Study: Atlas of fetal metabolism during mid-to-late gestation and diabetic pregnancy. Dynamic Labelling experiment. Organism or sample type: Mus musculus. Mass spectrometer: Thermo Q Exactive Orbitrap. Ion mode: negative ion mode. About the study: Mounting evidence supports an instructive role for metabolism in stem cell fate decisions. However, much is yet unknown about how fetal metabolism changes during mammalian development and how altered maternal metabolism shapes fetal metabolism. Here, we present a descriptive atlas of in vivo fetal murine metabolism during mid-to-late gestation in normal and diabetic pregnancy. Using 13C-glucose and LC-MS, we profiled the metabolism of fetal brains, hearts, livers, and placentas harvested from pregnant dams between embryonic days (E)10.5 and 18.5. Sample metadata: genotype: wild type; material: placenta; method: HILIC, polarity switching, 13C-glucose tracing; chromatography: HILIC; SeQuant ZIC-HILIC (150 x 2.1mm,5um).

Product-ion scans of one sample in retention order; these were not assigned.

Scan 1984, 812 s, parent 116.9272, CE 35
60.9917 9
73.0281 45
99.9244 195
116.9271 999

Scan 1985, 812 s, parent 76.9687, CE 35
59.9658 9
76.9686 999

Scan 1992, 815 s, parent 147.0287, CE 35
85.0280 480
87.0076 467
127.1493 231
147.0279 999

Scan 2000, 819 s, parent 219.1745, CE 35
78.9576 26
165.8961 9
219.1746 999

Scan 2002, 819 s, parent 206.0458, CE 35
79.9561 67
166.0532 999

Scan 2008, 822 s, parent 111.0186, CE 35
54.9137 169
71.9099 189
111.0185 999

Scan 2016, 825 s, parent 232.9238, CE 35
214.9120 999
232.9237 668

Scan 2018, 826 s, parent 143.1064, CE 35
78.9989 36
99.0439 47
99.0800 37
125.0588 41
143.1064 999

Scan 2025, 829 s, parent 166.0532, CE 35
79.9559 344
80.9638 31
166.0531 999

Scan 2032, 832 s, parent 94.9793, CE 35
76.9686 999
94.9792 545

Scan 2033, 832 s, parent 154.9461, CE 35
76.9687 6
136.9358 6
154.9461 999

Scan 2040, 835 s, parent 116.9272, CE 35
60.9917 9
73.0281 51
99.0075 6
99.9244 188
116.9271 999

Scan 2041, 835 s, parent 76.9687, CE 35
59.9658 6
76.9686 999

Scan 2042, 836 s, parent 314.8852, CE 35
185.0096 36
274.8929 112
296.8410 51
296.8745 906
314.8854 999

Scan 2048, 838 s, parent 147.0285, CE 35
67.0046 242
85.0281 510
87.0074 566
147.0285 999

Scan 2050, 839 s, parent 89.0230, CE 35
54.8624 56
89.0229 999

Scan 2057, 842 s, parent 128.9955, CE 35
57.0330 39
58.9925 683
59.0126 35
68.1010 34
68.9944 518
85.0280 56
88.8863 32
128.9955 999

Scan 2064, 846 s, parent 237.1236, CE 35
78.9576 39
86.9042 19
129.8908 19
193.1175 36
193.1332 178
196.9479 26
202.9663 23
218.9101 70
237.1240 999

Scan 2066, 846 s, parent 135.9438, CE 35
73.0015 32
109.9407 999
119.8633 33
135.9438 634

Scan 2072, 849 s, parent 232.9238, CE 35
214.9120 999
232.9236 699

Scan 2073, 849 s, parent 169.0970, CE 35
71.0124 72
94.9370 19
125.0958 62
144.9773 31
169.0971 999

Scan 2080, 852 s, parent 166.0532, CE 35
79.9559 351
80.9637 29
166.0531 999

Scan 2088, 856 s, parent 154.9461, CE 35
76.9688 10
136.9349 6
154.9461 999

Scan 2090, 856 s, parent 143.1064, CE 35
77.0311 26
99.0440 62
143.1063 999

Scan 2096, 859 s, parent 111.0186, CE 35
67.0176 196
111.0188 999

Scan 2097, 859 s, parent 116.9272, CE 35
60.9916 14
73.0281 65
99.0075 8
99.9245 212
116.9272 999

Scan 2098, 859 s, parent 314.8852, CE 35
88.0604 28
120.9235 27
274.8910 140
279.0291 30
296.8510 26
296.8745 870
314.8855 999

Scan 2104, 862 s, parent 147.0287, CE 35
61.9867 277
85.0279 358
87.0071 418
129.0181 541
140.8754 320
147.0278 999

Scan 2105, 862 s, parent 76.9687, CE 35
59.9659 6
76.9686 999

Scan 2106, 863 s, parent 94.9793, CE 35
76.9686 999
94.9792 552

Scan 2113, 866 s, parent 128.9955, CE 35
52.0269 33
58.9925 709
65.9702 38
68.9943 522
85.0280 84
128.9956 999

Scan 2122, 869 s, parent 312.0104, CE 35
79.9560 75
166.0530 999

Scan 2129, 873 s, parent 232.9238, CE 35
214.9117 999
232.9233 683

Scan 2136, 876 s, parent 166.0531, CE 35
79.9559 352
80.9638 28
166.0530 999

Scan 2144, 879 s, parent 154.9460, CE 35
76.9687 10
154.9462 999

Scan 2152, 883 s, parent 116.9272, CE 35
60.9917 17
73.0282 74
99.0072 10
99.9244 202
116.9272 999

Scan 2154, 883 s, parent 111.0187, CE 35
50.9932 143
111.0188 999

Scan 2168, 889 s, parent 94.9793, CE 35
76.9687 999
94.9793 584

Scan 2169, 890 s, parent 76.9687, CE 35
58.9705 6
59.9659 7
76.9687 999

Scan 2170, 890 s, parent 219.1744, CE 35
78.9579 9
219.1746 999

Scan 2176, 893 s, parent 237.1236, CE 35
84.9511 27
166.0536 40
166.9879 27
192.2087 30
193.1329 146
197.9383 27
237.1239 999

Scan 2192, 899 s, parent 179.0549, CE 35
54.0124 244
56.9945 371
87.0074 600
94.9791 332
127.8814 379
134.9719 779
140.9771 459
161.0445 602
179.0550 999

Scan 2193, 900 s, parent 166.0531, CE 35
79.9559 347
80.9638 34
166.0531 999

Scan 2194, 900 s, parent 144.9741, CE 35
56.9944 999
60.9917 104
80.0104 101
83.0488 63
88.1101 38
99.0806 49
100.9842 158
101.0593 168

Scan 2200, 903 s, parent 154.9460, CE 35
76.9687 7
111.0448 5
136.9351 7
154.9462 999

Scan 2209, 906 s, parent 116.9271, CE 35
60.9917 32
73.0281 118
99.0073 9
99.9243 204
116.9271 999

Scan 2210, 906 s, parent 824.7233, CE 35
138.9152 106
159.0755 121
171.8908 111
191.9518 113
400.8654 153
506.8304 402
612.7941 999
692.3713 156
718.7560 218

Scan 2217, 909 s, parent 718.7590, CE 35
130.1511 121
154.0644 115
188.9377 270
206.9467 134
289.0201 161
400.8670 940
506.8303 999
559.8114 164
612.7928 283

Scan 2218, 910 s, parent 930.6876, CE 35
126.9153 304
158.9746 319
282.8540 319
466.8076 319
612.7936 924
684.6647 346
718.7617 999
824.7267 338

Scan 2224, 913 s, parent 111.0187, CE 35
51.0356 197
60.0662 208
78.0158 312
86.1178 238
111.0183 999

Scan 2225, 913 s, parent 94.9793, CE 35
76.9686 999
94.9793 598

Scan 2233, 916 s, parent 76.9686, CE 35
58.9705 6
59.9658 8
76.9687 999

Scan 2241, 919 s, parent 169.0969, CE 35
70.0181 29
71.0124 76
76.9495 36
83.0853 42
125.0960 99
169.0972 999

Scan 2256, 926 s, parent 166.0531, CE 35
79.9560 366
80.9638 28
166.0531 999

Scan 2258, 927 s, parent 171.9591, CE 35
65.9949 999
67.7417 155
158.9142 172

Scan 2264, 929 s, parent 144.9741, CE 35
56.9945 999
60.9918 167
80.0104 127
99.0413 57
100.9842 264
101.0594 68

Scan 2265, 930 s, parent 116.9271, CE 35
60.9918 28
61.9331 14
73.0282 178
83.0039 13
90.9463 15
94.9792 21
99.9245 206
116.9272 999

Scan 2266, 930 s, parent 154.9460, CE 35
81.1124 20
154.9463 999

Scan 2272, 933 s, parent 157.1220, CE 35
94.9790 26
94.9913 33
98.9512 23
113.0596 54
126.8584 22
134.9718 64
135.1694 26
144.1758 29
157.1222 999

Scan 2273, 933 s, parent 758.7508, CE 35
103.9113 240
214.0671 204
354.1204 195
506.8274 600
612.7955 999

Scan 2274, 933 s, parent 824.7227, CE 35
114.9640 75
188.9381 546
206.9495 337
294.9047 64
312.9136 116
400.8679 194
506.8303 331
612.7955 999
718.7583 174
760.3497 67

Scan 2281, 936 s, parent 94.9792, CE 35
76.9686 999
94.9793 726

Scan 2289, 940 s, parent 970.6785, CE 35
468.2934 388
609.7555 347
718.7635 862
824.7197 999

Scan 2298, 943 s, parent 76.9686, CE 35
59.9659 7
76.9686 999

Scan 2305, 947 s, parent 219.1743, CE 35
87.0450 8
106.8902 9
175.0742 9
219.1746 999

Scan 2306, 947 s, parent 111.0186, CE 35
50.6159 177
52.6437 214
59.3012 197
77.2190 210
97.7481 230
99.4341 260
111.0184 999

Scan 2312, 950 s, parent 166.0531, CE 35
79.9559 363
80.9638 32
166.0531 999

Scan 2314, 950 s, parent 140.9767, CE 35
56.9944 999
60.9918 266
70.0617 143
122.9050 246
122.9663 252

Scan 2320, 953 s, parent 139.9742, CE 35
52.0227 166
60.9918 417
78.9577 310
95.9844 999
113.9338 196

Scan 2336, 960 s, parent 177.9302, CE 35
58.0475 718
60.9174 861
89.0609 864
120.8934 830
130.0411 875
148.0483 999

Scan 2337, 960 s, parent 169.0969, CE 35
59.9878 35
71.0126 45
125.0959 153
169.0972 999

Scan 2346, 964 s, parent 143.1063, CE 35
78.9990 41
99.0439 43
132.1639 33
143.1064 999

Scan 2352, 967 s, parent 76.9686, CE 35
59.9659 6
76.9687 999

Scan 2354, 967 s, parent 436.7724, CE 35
51.0133 160
79.0721 151
102.9332 160
184.1284 169
232.0317 173
236.8609 999
280.9716 187

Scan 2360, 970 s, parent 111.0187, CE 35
64.9103 205
111.0187 999

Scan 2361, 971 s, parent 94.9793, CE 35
76.9687 999
94.9793 633

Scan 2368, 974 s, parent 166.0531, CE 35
79.9559 347
80.9637 26
166.0531 999

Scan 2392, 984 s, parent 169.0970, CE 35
71.0124 74
82.0284 31
107.9549 22
125.0957 47
169.0972 999

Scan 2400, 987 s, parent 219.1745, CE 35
86.7983 10
219.1746 999

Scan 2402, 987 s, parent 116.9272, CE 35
60.9917 107
70.0377 7
72.9683 23
73.0281 103
95.9843 15
99.0076 9
99.9244 210
102.1393 7
116.9271 999

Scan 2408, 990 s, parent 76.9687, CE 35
58.9705 9
59.9659 6
76.9686 999

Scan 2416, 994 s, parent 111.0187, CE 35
55.9179 174
111.0184 999

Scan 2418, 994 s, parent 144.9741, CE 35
51.9315 52
56.9944 999
60.9916 212
80.0103 138
83.0490 93
100.9843 324
101.0595 178

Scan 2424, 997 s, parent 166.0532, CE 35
79.9559 350
80.9637 26
166.0531 999

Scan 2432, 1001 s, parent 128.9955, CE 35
57.9307 44
58.0548 37
58.9925 740
68.9943 690
84.9896 60
85.0279 130
105.8490 50
128.9955 999

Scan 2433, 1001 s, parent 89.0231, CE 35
57.9234 50
60.9433 48
89.0230 999

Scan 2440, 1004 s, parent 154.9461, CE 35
76.9684 9
131.1430 5
154.9460 999

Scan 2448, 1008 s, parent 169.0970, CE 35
71.0124 62
85.9550 22
125.0958 89
127.1542 26
169.0970 999

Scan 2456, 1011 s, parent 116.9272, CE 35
60.9919 27
72.9682 8
73.0281 75
95.9839 7
99.0075 10
99.9244 204
116.9272 999

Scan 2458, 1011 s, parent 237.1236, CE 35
112.1411 26
193.1338 165
237.1238 999

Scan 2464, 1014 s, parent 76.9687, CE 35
58.9705 9
59.9660 7
76.9686 999

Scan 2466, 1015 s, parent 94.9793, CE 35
76.9686 999
94.9792 637

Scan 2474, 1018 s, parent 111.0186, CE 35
83.0490 229
111.0188 999

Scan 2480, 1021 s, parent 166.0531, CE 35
79.9559 349
80.9636 30
166.0530 999

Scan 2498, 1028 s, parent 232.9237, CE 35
67.0432 31
214.9095 999
214.9284 325
232.9230 688

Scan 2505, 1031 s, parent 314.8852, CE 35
110.1520 41
274.8916 80
296.8747 820
296.9069 85
304.8544 43
314.8855 999

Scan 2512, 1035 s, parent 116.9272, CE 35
60.9916 10
73.0282 30
99.9244 198
116.9272 999

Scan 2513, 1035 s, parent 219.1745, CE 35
179.1874 8
219.1746 999

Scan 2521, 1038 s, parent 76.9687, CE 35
58.9705 8
59.9659 5
76.9686 999

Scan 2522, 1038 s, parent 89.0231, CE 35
72.6757 70
73.4995 59
73.6021 59
79.8740 57
85.7123 51
89.0230 999

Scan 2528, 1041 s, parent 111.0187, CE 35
85.0063 188
111.0187 999

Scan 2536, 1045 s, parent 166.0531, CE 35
79.9559 357
80.9637 26
166.0530 999

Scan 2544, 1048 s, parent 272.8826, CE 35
116.9272 999
254.8721 30
254.9189 48
272.8837 77

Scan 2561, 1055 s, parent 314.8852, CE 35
54.0017 39
274.8927 118
296.8746 943
314.8853 999

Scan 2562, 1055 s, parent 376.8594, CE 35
61.7418 124
62.3489 110
76.7408 119
91.1850 231
166.0520 247
167.6799 143
336.8676 403
347.5652 142
376.8595 999

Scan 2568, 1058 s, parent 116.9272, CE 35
73.0281 25
99.9244 225
116.9272 999

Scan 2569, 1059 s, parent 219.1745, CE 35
91.1845 11
109.5610 11
134.4148 10
191.3384 12
193.0117 9
219.1746 999

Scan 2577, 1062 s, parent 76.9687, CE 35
58.9705 9
59.9659 6
76.9686 999

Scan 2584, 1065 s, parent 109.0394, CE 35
50.2509 750
60.7041 703
78.8212 879
82.6804 772
91.1833 999
106.3890 922

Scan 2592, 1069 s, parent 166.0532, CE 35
79.9559 355
80.9637 27
166.0531 999

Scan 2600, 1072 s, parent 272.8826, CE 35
116.9272 999
254.8714 41
272.8828 58

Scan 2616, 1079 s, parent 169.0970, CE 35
71.0126 59
125.0959 46
169.0972 999

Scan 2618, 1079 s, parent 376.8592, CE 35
73.0766 125
108.1390 161
166.0530 462
181.0345 146
336.8680 380
354.8759 291
376.8617 999

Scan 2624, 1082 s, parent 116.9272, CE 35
73.0281 15
99.9244 206
116.9271 999

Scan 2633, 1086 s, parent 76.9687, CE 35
58.9705 11
59.9659 7
76.9687 999

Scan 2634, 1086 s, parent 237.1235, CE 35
71.0225 20
193.1337 129
237.1239 999

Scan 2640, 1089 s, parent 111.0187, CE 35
83.0489 356
111.0187 999

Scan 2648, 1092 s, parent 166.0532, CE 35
79.9559 335
80.9638 28
166.0531 999
